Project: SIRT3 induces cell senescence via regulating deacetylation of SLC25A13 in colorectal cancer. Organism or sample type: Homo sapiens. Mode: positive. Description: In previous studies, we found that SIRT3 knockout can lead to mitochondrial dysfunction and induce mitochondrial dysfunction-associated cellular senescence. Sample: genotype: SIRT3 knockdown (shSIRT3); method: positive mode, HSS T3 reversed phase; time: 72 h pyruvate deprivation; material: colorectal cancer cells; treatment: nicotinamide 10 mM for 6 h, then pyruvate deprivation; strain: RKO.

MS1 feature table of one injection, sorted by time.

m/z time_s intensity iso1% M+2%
195.008 810 7.3e5 - -
421.733 810 5.9e5 - -
526.311 810 4.9e5 - -
153.010 811 2.8e6 - -
170.984 811 2.1e6 - -
393.739 811 1.7e6 68 -
420.762 811 1.4e6 48 -
129.958 811 1.1e6 - -
131.035 811 9.4e5 - -
392.730 811 8.0e5 - -
168.483 811 7.8e5 - -
110.059 811 7.5e5 - -
348.642 811 6.5e5 - -
129.535 811 5.2e5 - -
378.241 811 3.7e5 - -
267.124 812 1.4e6 - -
155.986 812 1.2e6 - -
154.984 812 1.1e6 - -
406.746 812 9.2e5 - -
182.978 812 8.2e5 - -
154.966 812 6.5e5 - -
275.122 812 6.3e5 - -
175.491 812 5.8e5 - -
122.964 812 4.4e5 - -
110.520 813 4.6e6 - -
180.989 813 4.1e6 - -
155.990 813 3.4e6 - -
115.964 813 2.7e6 - -
97.969 813 1.9e6 - -
408.255 813 1.5e6 - -
445.733 813 1.4e6 64 -
167.981 813 1.2e6 - -
194.021 813 1.2e6 - -
399.738 813 8.6e5 56 -
81.045 813 6.0e5 - -
327.917 813 4.3e5 - -
110.518 814 4.4e6 - -
99.014 814 3.8e6 - -
328.914 814 3.7e6 - -
88.509 814 2.2e6 - -
